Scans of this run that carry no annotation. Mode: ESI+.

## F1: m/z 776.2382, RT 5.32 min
184.0720(5) 223.0617(21) 267.0002(8) 281.0505(30) 297.0820(32) 341.0177(6) 355.0702(58) 371.1007(100) 372.1017(13) 429.0893(32) 430.0891(5) 445.1205(82) 446.1188(7) 503.1076(46) 504.1065(6) 519.1393(13) 741.1924(10) 776.2326(19)

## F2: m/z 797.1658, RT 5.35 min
184.0734(23) 339.3459(3) 355.0755(2) 624.0356(7) 661.3239(3) 797.1605(100)

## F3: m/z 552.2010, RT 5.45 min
73.0474(3) 207.0316(10) 221.0832(26) 222.0842(6) 223.0627(26) 224.0644(5) 266.9984(9) 281.0502(21) 297.0822(13) 341.0213(5) 355.0705(95) 356.0723(14) 371.0999(100) 372.1031(7) 429.0894(18) 430.0874(11) 445.1207(17) 446.1241(3)

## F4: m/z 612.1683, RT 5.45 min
73.0465(7) 147.0668(2) 207.0319(10) 208.0327(1) 223.0636(46) 224.0637(5) 266.9988(5) 281.0509(100) 282.0515(8) 297.0814(16) 298.0807(1) 326.9674(2) 355.0696(69) 356.0703(7) 371.0989(4) 400.9831(3) 475.0083(1) 489.0556(2)

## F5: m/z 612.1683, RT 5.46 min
207.0318(6) 223.0637(36) 224.0677(2) 266.9987(5) 281.0507(93) 282.0500(9) 297.0824(76) 298.0815(9) 299.0624(4) 355.0703(100) 356.0731(16) 357.0524(2) 371.1011(20) 372.1000(6) 489.0547(4) 505.0853(5) 595.1342(4) 612.1619(3)

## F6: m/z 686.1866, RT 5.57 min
73.0461(12) 158.9723(7) 207.0316(2) 223.0641(19) 255.1573(3) 265.0153(3) 266.9975(12) 281.0532(24) 282.0505(3) 297.0823(11) 341.0138(6) 355.0694(100) 356.0734(7) 371.1017(22) 415.0389(6) 429.0939(6) 608.9900(5) 618.4803(4)

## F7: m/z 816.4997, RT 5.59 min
162.9525(12) 200.1412(2) 333.1634(11) 389.3017(2) 538.2610(3) 551.4462(4) 576.4940(2) 633.4335(11) 634.4274(3) 757.4207(63) 758.4206(14) 816.4916(100)

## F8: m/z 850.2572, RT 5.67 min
73.0466(7) 86.0955(9) 146.9825(9) 147.0627(7) 149.0436(8) 223.0637(16) 266.9989(9) 281.0506(24) 341.0170(17) 355.0699(100) 356.0727(9) 371.0996(47) 415.0342(7) 429.0882(47) 445.1177(10) 503.1062(8) 667.4688(43) 791.4620(62)

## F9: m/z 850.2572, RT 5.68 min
149.0437(10) 266.9973(12) 281.0500(36) 295.1017(12) 297.0825(25) 355.0699(81) 356.0675(14) 371.1013(100) 372.1022(12) 429.0891(28) 445.1189(51) 503.1051(19) 519.1379(9) 667.4683(20) 791.4604(20) 815.2079(14) 816.2150(10) 850.2503(43)

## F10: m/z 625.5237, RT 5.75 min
71.0835(23) 81.0704(5) 83.0860(19) 197.1317(12) 223.0650(9) 281.0524(10) 297.0898(8) 341.0176(11) 341.2478(8) 341.3008(7) 355.0694(63) 371.1012(43) 429.0867(17) 445.1160(39) 468.3603(6) 519.1536(6) 589.5584(10) 625.5217(100)

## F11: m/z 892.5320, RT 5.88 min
86.0957(19) 95.0471(7) 162.9506(10) 271.2415(10) 275.0117(4) 503.3942(6) 590.3159(10) 709.4666(8) 710.4521(9) 727.4479(2) 833.4507(71) 834.4509(22) 892.5251(100)

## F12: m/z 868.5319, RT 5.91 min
86.0959(6) 87.0997(2) 125.0021(1) 162.9565(5) 184.0753(2) 222.0301(1) 448.9975(2) 685.4585(7) 686.4603(2) 794.4908(1) 809.4525(54) 810.4495(9) 868.5251(100)

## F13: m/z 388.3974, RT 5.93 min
91.0546(62) 296.3328(45) 297.3366(5) 388.3933(100)

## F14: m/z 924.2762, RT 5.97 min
95.0847(7) 207.0321(6) 221.0832(7) 222.0851(6) 266.9931(9) 281.0506(20) 297.0859(7) 341.0181(12) 355.0684(100) 356.0665(14) 371.0995(56) 372.0982(6) 400.9813(8) 415.0386(5) 429.0899(65) 430.0873(15) 445.1196(26) 503.1024(6)

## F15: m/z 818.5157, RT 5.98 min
86.0976(4) 162.9522(1) 184.0733(26) 228.0834(1) 635.4487(1) 759.4352(12) 760.4456(2) 794.3502(1) 818.5106(100)

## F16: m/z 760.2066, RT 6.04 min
73.0461(13) 147.0637(7) 184.0730(10) 185.0778(4) 207.0305(6) 223.0634(26) 224.0641(4) 266.9973(9) 281.0516(26) 341.0186(15) 355.0691(100) 356.0704(12) 371.1007(50) 372.1009(5) 429.0888(22) 431.0628(2) 445.1255(2) 489.0508(4)

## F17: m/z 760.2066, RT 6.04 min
73.0458(5) 184.0723(3) 207.0322(3) 223.0622(18) 281.0515(17) 282.0512(3) 297.0819(5) 341.0175(7) 355.0687(57) 356.0686(5) 371.1007(100) 372.1026(14) 429.0894(18) 430.0892(3) 445.1194(22) 446.1238(2) 447.0999(3) 760.2009(40)

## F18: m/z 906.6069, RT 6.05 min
184.0725(100) 185.0717(10) 906.5994(74)

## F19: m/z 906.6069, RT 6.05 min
184.0716(61) 906.6010(100)

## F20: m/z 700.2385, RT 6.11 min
73.0455(23) 147.0622(6) 149.0436(3) 207.0364(6) 221.0830(21) 223.0629(24) 266.9991(12) 281.0513(33) 298.0802(4) 326.9559(4) 341.0185(22) 355.0702(100) 356.0746(8) 371.0988(28) 429.0880(39) 430.1022(3) 503.1667(3) 504.1035(4)

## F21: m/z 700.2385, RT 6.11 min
221.0820(4) 223.0624(19) 266.9936(9) 281.0511(17) 282.0514(3) 297.0825(8) 341.0152(11) 355.0692(47) 356.0683(8) 371.1013(100) 372.1017(13) 429.0858(29) 445.1195(40) 446.1215(4) 504.1040(5) 519.1506(2) 577.1296(4) 700.2347(15)

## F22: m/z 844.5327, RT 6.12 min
86.0954(2) 87.0938(1) 162.9554(2) 184.0749(1) 661.4729(1) 785.4503(11) 786.4557(1) 844.5255(100)

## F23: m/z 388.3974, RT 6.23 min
91.0546(44) 92.0569(3) 296.3322(26) 388.3941(100)

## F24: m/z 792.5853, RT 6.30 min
104.1079(1) 125.0000(1) 184.0745(46) 185.0766(1) 408.1589(1) 581.4494(2) 650.5288(1) 651.5270(13) 760.1245(1) 792.5899(100)

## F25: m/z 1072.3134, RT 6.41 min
221.0831(18) 266.9972(9) 281.0479(11) 295.0978(11) 297.0808(6) 341.0162(17) 342.0077(7) 355.0034(4) 355.0707(100) 371.0997(63) 372.1015(11) 415.0299(11) 429.0858(32) 429.6856(5) 430.0888(8) 445.1194(17) 446.1182(18) 503.1057(15)

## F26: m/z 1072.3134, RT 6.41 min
223.0660(20) 281.0510(32) 296.0970(15) 297.0845(9) 355.0701(77) 356.0735(8) 371.1018(71) 415.0365(11) 429.0862(42) 443.1411(11) 445.1182(28) 503.1058(20) 577.1262(26) 667.1758(8) 725.1640(12) 1021.2219(11) 1037.2682(20) 1072.3021(100)

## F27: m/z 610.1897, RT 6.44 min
73.0470(14) 147.0659(10) 207.0335(2) 221.0847(35) 222.0852(3) 267.0002(14) 281.0516(23) 282.0522(4) 326.9675(1) 355.0709(100) 356.0712(10) 371.1028(2) 400.9865(10) 401.9859(1) 415.0372(7) 416.0364(1) 489.0553(3) 610.1847(2)

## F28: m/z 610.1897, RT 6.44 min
73.0466(3) 147.0645(3) 221.0844(22) 222.0859(1) 266.9990(4) 281.0511(13) 282.0520(2) 355.0709(100) 356.0709(10) 371.1016(5) 400.9835(1) 415.0379(5) 489.0562(3) 577.1283(2) 578.1328(1) 610.1859(79)

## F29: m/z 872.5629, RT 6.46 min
86.0964(19) 813.4848(6) 816.9312(5) 872.5579(100)

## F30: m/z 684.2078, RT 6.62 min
73.0466(17) 147.0660(10) 207.0327(16) 221.0841(35) 222.0876(3) 266.9990(6) 281.0515(15) 282.0508(2) 295.1035(5) 341.0179(65) 342.0184(9) 355.0703(47) 356.0694(6) 400.9845(6) 429.0891(100) 430.0908(11) 489.0524(4) 684.2018(11)

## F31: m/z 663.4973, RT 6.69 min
239.2394(1) 257.2442(1) 313.2746(2) 327.0731(1) 335.2562(2) 335.2830(1) 351.2280(1) 386.2699(1) 408.2609(1) 439.2013(5) 495.2656(16) 496.2704(2) 551.3284(25) 552.3297(3) 607.3901(18) 608.3943(3) 663.4949(100)

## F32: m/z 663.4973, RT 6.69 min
161.1336(1) 177.0771(1) 327.0736(1) 333.2820(1) 385.2712(2) 439.2047(1) 495.2664(2) 551.3241(8) 552.3300(1) 607.3900(15) 608.3918(3) 663.4951(100)

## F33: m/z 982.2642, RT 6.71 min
73.0469(9) 223.0633(14) 266.9994(6) 281.0515(31) 297.0819(16) 341.0186(24) 355.0706(100) 356.0702(14) 371.1016(98) 372.1027(21) 415.0363(4) 429.0893(63) 430.0877(7) 445.1202(47) 446.1223(9) 503.1082(8) 519.1367(6) 982.2556(7)

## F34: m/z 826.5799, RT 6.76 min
86.0975(7) 89.0588(1) 162.9555(15) 184.0737(7) 605.5430(1) 643.5022(3) 767.4987(44) 768.5011(8) 769.3622(1) 826.5737(100)

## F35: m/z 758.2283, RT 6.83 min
73.0469(9) 147.0651(16) 207.0325(11) 221.0841(29) 281.0520(100) 282.0516(8) 295.1038(5) 326.9656(3) 341.0181(31) 355.0700(27) 356.0698(3) 415.0368(21) 416.0363(3) 429.0891(37) 430.0894(5) 503.1082(38) 504.1086(6) 758.2221(11)

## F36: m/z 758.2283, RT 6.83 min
73.0468(1) 147.0650(2) 207.0319(1) 221.0841(5) 281.0512(21) 282.0521(2) 295.1025(2) 341.0179(3) 355.0698(5) 356.0718(1) 369.1211(1) 415.0353(3) 429.0889(13) 430.0904(2) 445.1222(1) 503.1080(19) 504.1100(2) 758.2232(100)

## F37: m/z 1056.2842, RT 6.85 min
73.0463(3) 207.0298(4) 223.0650(4) 266.9992(6) 281.0505(19) 297.0825(7) 341.0170(27) 355.0706(77) 356.0714(12) 371.1008(100) 372.1025(13) 429.0888(36) 430.0868(11) 445.1195(40) 446.1197(9) 503.1031(5) 519.1379(4) 1056.2740(9)

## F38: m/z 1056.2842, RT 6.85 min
73.0476(4) 147.0662(3) 223.0620(5) 266.9972(4) 281.0506(15) 297.0831(9) 341.0180(6) 342.0174(3) 355.0694(46) 356.0705(4) 371.1014(83) 372.1046(7) 429.0891(26) 445.1196(57) 446.1166(3) 503.1093(8) 519.1382(12) 1056.2742(100)

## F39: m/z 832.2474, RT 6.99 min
73.0470(4) 147.0656(6) 207.0326(5) 221.0846(26) 222.0853(2) 266.9993(2) 281.0516(32) 282.0526(2) 295.1036(4) 341.0184(6) 355.0706(100) 356.0706(9) 415.0371(7) 429.0891(13) 489.0565(2) 503.1079(10) 577.1263(2) 832.2407(10)

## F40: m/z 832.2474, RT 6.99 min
73.0472(1) 147.0660(1) 207.0327(1) 221.0844(6) 281.0514(10) 282.0532(1) 295.1035(2) 341.0184(2) 355.0708(41) 356.0705(4) 369.1215(1) 415.0381(2) 429.0894(5) 430.0892(1) 503.1074(6) 504.1084(1) 577.1259(2) 832.2421(100)

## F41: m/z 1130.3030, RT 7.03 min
73.0453(4) 147.0664(3) 223.0611(4) 281.0511(24) 297.0806(6) 341.0178(10) 342.0149(2) 355.0710(88) 356.0734(14) 371.1022(100) 372.1031(12) 429.0872(48) 430.0918(4) 445.1206(45) 446.1191(3) 503.1060(9) 519.1415(3) 1130.2939(14)

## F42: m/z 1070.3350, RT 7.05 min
73.0474(13) 221.0834(6) 223.0616(7) 266.9986(5) 281.0515(28) 297.0838(13) 341.0194(19) 342.0138(5) 355.0699(100) 356.0718(18) 357.0704(9) 371.1015(75) 372.1041(12) 429.0882(63) 430.0892(5) 445.1202(71) 446.1183(5) 503.1077(16)

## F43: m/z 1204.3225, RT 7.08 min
73.0453(9) 74.0510(3) 221.0852(4) 266.9993(5) 281.0512(16) 297.0837(5) 341.0190(21) 355.0697(69) 356.0693(7) 371.1009(100) 372.1008(3) 429.0891(30) 430.0866(4) 445.1204(51) 446.1212(6) 503.1097(6) 519.1411(3) 520.1374(3)

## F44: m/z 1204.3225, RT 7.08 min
147.0648(3) 221.0839(4) 281.0520(17) 297.0823(3) 341.0186(12) 355.0710(36) 356.0684(6) 371.1010(100) 372.1024(13) 429.0887(36) 430.0880(5) 445.1196(58) 446.1241(8) 447.0948(3) 503.1083(5) 504.1073(2) 519.1356(9) 577.1247(5)

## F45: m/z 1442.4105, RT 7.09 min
221.0827(13) 222.0862(8) 223.0647(10) 281.0485(29) 295.1042(6) 297.2411(8) 341.0180(13) 355.0696(100) 356.0659(7) 371.0995(34) 429.0892(33) 430.0879(10) 445.1184(20) 503.1126(13) 519.1402(5) 520.1359(14) 577.1212(5) 725.1686(8)

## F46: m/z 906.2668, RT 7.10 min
73.0468(6) 147.0659(6) 207.0322(6) 221.0841(30) 266.9990(3) 281.0510(30) 295.1030(10) 341.0183(20) 342.0176(2) 355.0702(75) 356.0706(8) 369.1225(2) 415.0354(4) 429.0894(100) 430.0889(13) 489.0559(4) 503.1069(7) 906.2594(17)

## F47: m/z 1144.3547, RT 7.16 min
73.0466(12) 223.0588(6) 267.0005(17) 267.9913(5) 281.0496(32) 311.0979(6) 341.0148(8) 355.0710(59) 356.0668(12) 371.1005(100) 372.0992(12) 429.0895(69) 445.1216(69) 503.1057(23) 519.1385(8) 553.0258(6) 611.9829(4) 1144.3478(8)

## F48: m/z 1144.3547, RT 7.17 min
73.0478(19) 223.0604(13) 267.0004(11) 281.0478(25) 282.0514(7) 341.0145(13) 355.0688(70) 371.1001(81) 372.0992(6) 429.0861(43) 430.0819(13) 445.1175(51) 446.1307(12) 503.1063(21) 519.1365(39) 593.1503(2) 838.6846(4) 1144.3442(100)

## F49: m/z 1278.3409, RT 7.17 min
73.0468(8) 223.0646(4) 266.9988(6) 281.0509(27) 282.0489(5) 297.0808(13) 341.0172(28) 342.0181(3) 355.0704(83) 356.0700(6) 371.0999(100) 372.1017(15) 429.0888(54) 430.0881(6) 445.1189(54) 446.1219(6) 503.1035(13) 519.1400(11)

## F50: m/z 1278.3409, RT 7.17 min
73.0468(10) 221.0831(10) 281.0549(9) 282.0491(4) 297.0851(5) 298.0816(3) 341.0161(7) 355.0689(50) 371.1005(100) 429.0894(37) 430.0874(5) 445.1194(55) 446.1213(10) 503.1047(8) 519.1395(22) 521.1183(4) 579.2969(3) 741.1852(6)

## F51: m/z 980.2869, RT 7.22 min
73.0468(7) 147.0653(11) 207.0325(9) 221.0846(47) 222.0861(4) 281.0511(80) 282.0521(7) 295.1036(15) 341.0184(22) 355.0702(73) 356.0710(6) 369.1215(10) 415.0362(13) 429.0893(100) 430.0904(11) 503.1079(63) 504.1089(6) 980.2780(30)

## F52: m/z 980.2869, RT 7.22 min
73.0466(1) 147.0651(1) 207.0325(1) 221.0844(6) 281.0514(13) 282.0517(1) 295.1024(3) 341.0180(3) 355.0698(13) 356.0707(1) 369.1220(2) 415.0363(1) 429.0886(20) 430.0887(2) 503.1072(14) 504.1090(2) 963.2524(1) 980.2803(100)

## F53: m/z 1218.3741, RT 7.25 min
73.0477(14) 147.0651(6) 274.0301(8) 281.0515(48) 297.0818(17) 341.0125(24) 355.0692(81) 356.0721(10) 371.1012(100) 371.8402(5) 372.1036(9) 429.0870(57) 442.2819(6) 445.1217(76) 503.1107(18) 509.6159(5) 519.1389(14) 577.1240(5)

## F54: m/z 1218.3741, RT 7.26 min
73.0466(22) 281.0509(23) 341.0169(5) 355.0705(66) 371.1007(100) 372.1036(11) 415.0334(6) 416.0385(10) 429.0900(23) 445.1182(63) 503.0962(5) 504.1100(8) 519.1381(19) 577.1237(5) 878.7260(7)

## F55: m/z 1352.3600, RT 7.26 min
73.0467(6) 207.0322(8) 221.0840(11) 223.0618(5) 281.0504(28) 297.0809(9) 326.9658(7) 341.0179(16) 355.0683(40) 371.1012(100) 372.1047(5) 415.0374(4) 429.0878(46) 430.0862(4) 445.1197(29) 446.1198(8) 503.1074(12) 520.1454(4)

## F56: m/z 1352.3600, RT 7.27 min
73.0446(4) 221.0811(4) 267.0033(4) 281.0508(20) 341.0168(6) 355.0692(44) 356.0749(4) 371.1012(100) 371.1448(12) 372.1008(11) 429.0868(25) 445.1194(63) 446.1216(5) 503.1074(19) 504.1046(5) 519.1375(14) 741.2023(4) 963.2593(5)

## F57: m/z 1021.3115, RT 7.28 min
183.1014(5) 1021.3058(100)

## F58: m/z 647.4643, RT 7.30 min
591.3977(2) 638.9525(1) 647.4579(100)

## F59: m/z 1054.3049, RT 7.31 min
73.0471(6) 147.0660(9) 207.0322(8) 221.0838(41) 281.0505(55) 282.0496(4) 295.1031(17) 341.0172(10) 355.0701(100) 356.0694(9) 369.1209(6) 415.0366(10) 429.0888(45) 430.0898(6) 503.1073(33) 504.1073(4) 577.1260(7) 1054.2954(25)

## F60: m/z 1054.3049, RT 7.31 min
73.0469(2) 147.0652(2) 221.0840(7) 281.0513(14) 282.0516(1) 295.1034(4) 341.0181(2) 355.0699(34) 356.0719(3) 369.1215(1) 415.0375(1) 429.0879(16) 430.0902(2) 503.1068(14) 504.1089(2) 577.1257(4) 1037.2649(3) 1054.2965(100)

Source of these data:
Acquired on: 6560 Q-TOF LC/MS
Preparation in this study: Lipid extraction of zebrafish liver; LC-MS/MS on an Agilent 6560 ion mobility Q-TOF, MS2 acquisition of pooled QC samples.
Study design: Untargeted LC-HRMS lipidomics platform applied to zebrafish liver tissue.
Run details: run type: pooled QC
Title: Lipidomics of zebrafish liver tissues
